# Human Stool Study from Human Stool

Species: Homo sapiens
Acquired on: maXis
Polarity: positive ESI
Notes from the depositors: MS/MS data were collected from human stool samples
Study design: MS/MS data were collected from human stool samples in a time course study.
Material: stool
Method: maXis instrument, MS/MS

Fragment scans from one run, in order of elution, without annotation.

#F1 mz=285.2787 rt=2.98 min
strong (>30%): 95.0860 107.0435 107.0876 109.1034 115.0585 123.1002 129.0690 133.1016 135.0456 137.0986 143.0516 145.1007 147.1160 148.1208 149.0925 149.1369 157.1018 159.1133 161.0963 161.1306 171.1176 173.0961 173.1319 176.1542 183.1169 189.1271 195.1805 198.1368 201.0555 203.1850 203.8756 231.1723 243.2257 257.1896 269.2272 283.2061

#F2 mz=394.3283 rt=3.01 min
strong (>30%): 95.0803 121.1010 134.0953 139.0708 140.9984 143.0026 149.1436 153.0185 157.0128 167.0027 167.9957 170.9946 173.0110 174.9833 184.9851 186.9988 187.0208 191.0038 195.0696 202.0203 203.0187 204.2215 205.1913 206.1108 209.1222 213.0402 227.0240 268.7284 272.1312 309.2177 310.0956 329.2437 348.1308 351.2271 377.1244 379.3139

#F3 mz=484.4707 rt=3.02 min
strong (>30%): 228.2294 255.2326 256.2596 283.2621 484.4758
medium (5-30%): 102.0927 123.1242 131.0034 143.0653 161.1266 173.9945 181.0522 184.2112 185.1244 186.8482 191.8811 196.1810 200.1951 224.8578 227.1923 227.2639 229.2330 246.2421 256.2935 257.2657 257.3232 274.2695 274.2997 284.2682 311.2942 312.3032 343.2169 360.1399 447.3905 481.2702 482.5336

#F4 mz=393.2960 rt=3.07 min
strong (>30%): 149.0233
medium (5-30%): 47.0485 98.9714 108.0792 116.9660 116.9853 121.0292 126.9846 134.0999 139.0052 145.1015 146.1057 150.0262 153.1196 156.9764 158.9977 166.0949 167.0312 171.1564 173.0064 174.9886 177.0052 181.0514 183.1070 185.0093 189.0069 199.0023 210.0895 227.0753 265.0885 336.2515 337.2619 346.1685 347.2567 350.2263 356.3535

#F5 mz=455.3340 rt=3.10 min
strong (>30%): 413.2681 414.2701 455.3344
medium (5-30%): 140.0764 145.0141 164.1081 173.0891 176.9865 182.0572 184.9845 185.0043 189.0081 189.0453 195.1724 213.0431 214.2708 218.0789 243.1231 271.1241 281.9982 282.2720 283.2681 301.1392 302.1364 325.7756 329.2433 330.1926 331.1866 354.2935 359.2946 363.1190 363.3677 401.3029 415.2423 453.2640 453.3897

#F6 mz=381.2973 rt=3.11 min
strong (>30%): 84.0883 107.0848 113.0568 113.0780 133.0000 147.1169 155.1064 161.0668 172.1099 172.9977 177.1691 178.0883 181.0101 185.0060 192.1877 195.0586 202.0918 204.0974 205.2007 206.1557 207.2044 214.2474 242.2964 254.1586 265.2510 267.2172 269.1142 316.2987 319.2264 331.3640 334.2760 337.2298 338.1759 364.0616 379.2913 379.2990

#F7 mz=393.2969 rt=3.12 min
strong (>30%): 149.0229
medium (5-30%): 117.9594 124.9924 126.9710 142.9944 150.0260 157.0150 158.9949 167.0353 170.9920 173.0148 174.9919 177.0001 181.0480 184.9878 187.0189 189.0063 199.0021 209.0829 269.1077 331.1825 393.2984
weak (<5%): 98.9657 121.0330 142.0273 151.0067 153.0223 160.9811 169.0269 185.0127 195.0656 199.0278 213.0467 217.0373 227.0579 367.2138

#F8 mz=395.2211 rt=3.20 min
strong (>30%): 116.9843 158.9962 160.9897 170.9939 173.0106 174.9919 176.9863 184.9862 185.0087 187.0270 189.0065 198.9995 313.1651
medium (5-30%): 130.9996 140.0013 145.0147 152.9944 153.0206 155.0125 155.0360 156.9807 157.0116 165.0210 167.0379 181.0515 187.0045 191.0031 195.0675 199.0250 203.0219 209.0859 213.0429 315.1607 331.1773 333.1647 349.1858

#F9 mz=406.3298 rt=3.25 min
strong (>30%): 360.3244 406.3307
medium (5-30%): 70.0805 111.0412 173.0080 183.0053 184.0609 188.9826 192.1050 203.0226 206.1500 214.2448 219.9352 242.2745 248.0668 255.1768 271.1103 280.7813 284.9334 291.2016 300.8043 308.1329 314.3609 337.2481 342.3853 349.1418 359.2270 360.2487 361.3279 362.0675 362.3293 363.2240 363.2732 363.7773 365.2330 404.3342

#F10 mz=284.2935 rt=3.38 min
strong (>30%): 284.2934
medium (5-30%): 115.0591 115.9639 116.1078 129.0704 130.0183 135.0732 136.0661 144.1325 151.1498 157.1029 159.1776 174.0580 175.1164 178.9672 180.0778 183.8153 192.8707 194.8703 199.8795 201.0545 203.8672 214.2387 220.8999 228.8974 229.0990 230.8729 231.1766 231.9055 233.8963 237.1657 238.8835 243.8736 282.2317
weak (<5%): 116.9735 143.0419

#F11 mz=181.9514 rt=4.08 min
strong (>30%): 97.9696
medium (5-30%): 51.0314 74.9082 95.0678 95.9730 98.9721 100.9299 101.9466 108.9585 113.9628 114.9722 116.9743 117.9393 118.9176 118.9429 119.9473 125.9662 127.9753 128.9373 131.9736 132.9060 134.9556 138.9589 141.9614 142.9399 147.0036 147.1900 157.8988 159.9612 160.1322 162.9008 163.9452 167.0675 168.0659 168.9199 172.0317

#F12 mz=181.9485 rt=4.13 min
strong (>30%): 97.9697 113.9661
medium (5-30%): 90.9048 95.9535 95.9701 96.9432 98.9709 100.9292 101.9475 107.0435 107.0887 108.9562 109.0621 111.9645 112.9612 113.0165 115.9771 117.9398 118.9155 118.9410 121.0687 124.9931 125.9683 126.8936 128.9387 140.0739 141.9571 142.9543 151.0630 154.9626 159.9742 168.9249 170.9050 178.9140 178.9911 180.0751
